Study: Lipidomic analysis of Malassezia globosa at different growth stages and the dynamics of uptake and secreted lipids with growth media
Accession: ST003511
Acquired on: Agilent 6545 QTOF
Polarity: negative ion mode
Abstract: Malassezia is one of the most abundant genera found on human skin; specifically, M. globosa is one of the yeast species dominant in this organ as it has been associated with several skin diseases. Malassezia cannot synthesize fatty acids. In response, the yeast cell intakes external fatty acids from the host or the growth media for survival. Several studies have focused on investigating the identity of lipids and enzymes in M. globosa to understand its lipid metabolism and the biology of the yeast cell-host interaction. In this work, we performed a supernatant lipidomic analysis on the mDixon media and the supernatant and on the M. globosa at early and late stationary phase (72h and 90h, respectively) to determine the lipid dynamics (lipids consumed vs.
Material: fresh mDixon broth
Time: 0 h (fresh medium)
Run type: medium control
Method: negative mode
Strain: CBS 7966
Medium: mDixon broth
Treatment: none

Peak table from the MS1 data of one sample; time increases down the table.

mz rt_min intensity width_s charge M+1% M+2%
314.080 7.72 1.5e3 4 - - -
165.041 7.73 2.5e3 4 - - -
182.988 7.73 1.8e3 5 - - -
415.270 7.74 1.2e3 7 - - -
383.318 7.74 1.1e3 5 - - -
789.619 7.75 1.2e3 7 1 60 -
428.271 7.76 1.1e3 4 - - -
595.102 7.77 1.7e3 3 - - -
429.268 7.77 1.5e3 8 1 32 -
218.033 7.77 1.3e3 5 - - -
762.602 7.77 1.2e3 8 1 75 -
596.104 7.78 1.4e3 3 1 41 -
813.601 7.78 1.2e3 8 - - -
247.024 7.82 1.2e3 2 - - -
765.569 7.84 1.5e3 3 1 53 -
725.644 7.87 1.4e3 28 - - -
201.023 7.89 2.0e3 8 - - -
113.003 7.89 1.9e3 2 - - -
174.828 7.89 1.1e3 5 - - -
175.021 7.90 1.7e3 8 - - -
218.929 7.91 1.3e3 1 - - -
129.000 7.91 1.1e3 5 - - -
247.025 7.91 1.4e3 12 - - -
156.014 7.91 1.1e3 7 - - -
219.049 7.91 1.1e3 5 - - -
170.833 7.92 2.0e3 8 - - -
187.004 7.93 2.3e3 4 - - -
186.007 7.93 1.4e3 4 - - -
168.836 7.95 1.6e3 3 - - -
136.862 7.97 1.4e3 14 - - -
429.267 7.97 1.9e3 3 1 30 -
473.275 7.97 1.4e3 3 - - -
401.254 7.97 1.1e3 2 - - -
445.086 7.98 1.5e3 2 - - -
472.276 7.98 1.4e3 3 - - -
457.261 7.99 1.2e3 5 - - -
177.017 7.99 1.2e3 7 - - -
107.025 8.00 1.2e3 4 - - -
456.264 8.01 1.2e3 5 - - -
139.007 8.01 1.3e3 5 - - -
174.828 8.04 1.1e3 4 - - -
103.002 8.05 1.5e3 2 - - -
161.004 8.06 1.1e3 3 - - -
174.024 8.07 1.6e3 4 - - -
132.014 8.07 1.4e3 14 - - -
218.032 8.07 1.7e3 5 - - -
489.319 8.09 1.1e3 10 - - -
262.039 8.12 1.2e3 6 - - -
708.154 8.13 1.8e3 4 - - -
737.165 8.13 1.7e3 3 1 74 53
249.021 8.14 2.0e3 7 - - -
218.929 8.14 1.4e3 14 - - -
736.168 8.14 1.2e3 4 - - -
295.265 8.17 2.3e3 6 - - -
132.868 8.17 3.2e3 30 - - -
132.923 8.17 1.5e3 11 - - -
234.027 8.18 1.2e3 5 - - -
514.325 8.19 1.9e3 26 - - -
161.004 8.19 1.1e3 8 - - -
247.025 8.21 1.7e3 29 - - -
156.014 8.21 1.1e3 6 - - -
161.005 8.23 1.3e3 4 - - -
187.003 8.24 2.3e3 17 - - -
451.293 8.24 1.1e3 6 - - -
217.035 8.26 1.2e3 2 - - -
139.007 8.26 1.2e3 2 - - -
247.062 8.26 1.0e3 2 - - -
186.007 8.27 1.5e3 14 - - -
233.009 8.28 2.4e3 12 - - -
425.365 8.31 1.4e3 5 - - -
207.010 8.35 1.2e3 8 - - -
232.013 8.36 2.3e3 11 - - -
129.021 8.36 1.9e3 19 - - -
708.523 8.36 2.2e3 3 1 73 -
235.023 8.36 1.1e3 6 - - -
339.328 8.37 1.3e3 4 - - -
982.990 8.39 2.8e3 37 - - -
125.900 8.40 1.3e3 9 - - -
146.012 8.41 1.7e3 13 - - -
231.012 8.41 1.1e3 16 - - -
231.014 8.42 1.2e3 3 - - -
143.901 8.44 1.8e3 12 - - -
136.862 8.44 1.6e3 2 - - -
128.001 8.45 1.2e3 4 - - -
248.025 8.46 2.4e3 9 - - -
129.021 8.46 1.9e3 9 - - -
104.997 8.46 1.5e3 5 - - -
515.323 8.49 2.6e3 19 - - -
284.269 8.50 1.5e3 8 - - -
104.021 8.50 1.1e3 4 - - -
130.000 8.51 3.2e3 51 - - -
112.007 8.52 1.3e3 2 - - -
128.999 8.52 1.2e3 15 - - -
160.009 8.52 1.2e3 2 - - -
221.008 8.53 1.1e3 5 - - -
174.024 8.54 1.6e3 10 - - -
159.022 8.54 1.1e3 9 - - -
235.023 8.55 1.2e3 4 - - -
147.009 8.55 2.0e3 26 - - -
156.014 8.55 1.3e3 11 - - -
531.317 8.56 1.2e3 3 1 36 -
190.019 8.56 1.2e3 4 - - -
201.023 8.57 2.0e3 9 - - -
206.015 8.57 1.1e3 3 - - -
797.170 8.58 1.6e3 2 1 56 29
149.005 8.58 1.5e3 7 - - -
219.029 8.60 1.3e3 5 - - -
516.324 8.61 1.2e3 8 - - -
157.015 8.61 3.0e3 49 - - -
174.007 8.61 2.6e3 7 - - -
246.027 8.61 1.5e3 3 - - -
488.313 8.62 2.5e3 40 1 33 -
415.323 8.65 1.4e3 4 - - -
755.175 8.65 1.2e3 6 1 55 -
167.038 8.65 1.1e3 7 - - -
729.178 8.65 1.1e3 6 - - -
166.041 8.66 1.9e3 3 - - -
149.009 8.66 2.0e3 6 - - -
297.048 8.66 1.3e3 5 - - -
466.346 8.67 1.9e3 4 1 42 -
416.326 8.67 1.2e3 7 - - -
481.361 8.67 1.1e3 4 - - -
329.271 8.67 3.1e3 4 - - -
265.149 8.67 2.9e3 3 - - -
297.154 8.67 2.5e3 3 - - -
471.279 8.67 2.2e3 3 1 31 -
284.301 8.67 2.1e3 4 - - -
351.253 8.67 1.6e3 4 1 33 -
477.343 8.67 1.4e3 3 1 38 -
470.281 8.67 1.4e3 9 - - -
458.281 8.67 1.3e3 8 - - -
321.212 8.67 1.1e3 3 - - -
414.273 8.68 3.1e3 4 - - -
653.538 8.68 2.5e3 3 1 48 -
401.273 8.68 2.5e3 3 1 26 -
681.550 8.68 2.5e3 2 1 43 39
725.644 8.68 2.4e3 4 1 49 -
337.207 8.68 2.4e3 3 - - -
487.290 8.68 2.4e3 7 - - -
441.288 8.68 1.8e3 3 - - -
309.174 8.68 1.7e3 2 - - -
725.571 8.68 1.6e3 3 1 41 -
652.540 8.68 1.6e3 3 - - -
877.807 8.68 1.6e3 3 1 68 -
417.284 8.68 1.4e3 4 1 42 -
381.234 8.68 1.3e3 2 - - -
565.381 8.68 1.2e3 5 - - -
353.200 8.68 1.1e3 4 - - -
224.029 8.68 1.0e3 4 - - -
773.644 8.68 1.0e3 4 1 60 -
284.285 8.68 2.9e3 3 - - -
421.228 8.68 2.4e3 3 - - -
451.294 8.68 2.2e3 6 - - -
486.293 8.68 2.1e3 7 - - -
639.540 8.68 1.6e3 3 1 52 -
383.191 8.68 1.6e3 3 - - -
505.334 8.68 1.6e3 5 - - -
662.445 8.68 1.4e3 4 - - -
409.280 8.68 1.4e3 3 - - -
395.264 8.68 1.4e3 3 - - -
591.465 8.68 1.4e3 3 1 38 -
485.294 8.68 1.3e3 5 - - -
680.553 8.68 1.3e3 3 - - -
139.007 8.68 1.2e3 12 - - -
133.011 8.69 2.4e3 11 - - -
489.280 8.69 1.6e3 3 1 31 -
451.327 8.69 1.5e3 4 - - -
493.374 8.69 1.3e3 3 - - -
223.028 8.70 3.0e3 5 - - -
661.441 8.70 3.0e3 3 - - -
314.080 8.70 1.6e3 5 - - -
299.027 8.70 1.1e3 3 - - -
804.108 8.70 1.0e3 6 - - -
803.108 8.72 1.6e3 2 - - -
459.277 8.73 1.8e3 8 - - -
147.008 8.75 1.8e3 2 - - -
103.002 8.75 1.4e3 2 - - -
128.998 8.75 1.1e3 6 - - -
174.007 8.76 2.5e3 6 - - -
175.022 8.76 1.3e3 6 - - -
187.003 8.77 2.1e3 2 - - -
248.024 8.77 1.6e3 6 - - -
517.322 8.78 1.0e3 3 - - -
232.013 8.79 1.3e3 4 - - -
172.830 8.79 1.2e3 5 - - -
247.026 8.79 1.1e3 4 - - -
175.003 8.80 3.2e3 5 - - -
249.021 8.80 1.5e3 6 - - -
734.537 8.80 1.6e3 4 1 41 -
174.024 8.80 1.3e3 6 - - -
710.538 8.81 1.7e3 3 - - -
104.021 8.82 1.5e3 2 - - -
711.540 8.82 1.3e3 3 - - -
470.300 8.82 1.1e3 1 - - -
146.012 8.82 1.1e3 6 - - -
469.298 8.83 1.5e3 3 - - -
513.306 8.83 1.4e3 3 - - -
485.293 8.83 1.1e3 4 - - -
645.511 8.83 2.1e3 3 1 53 -
132.923 8.84 1.6e3 5 - - -
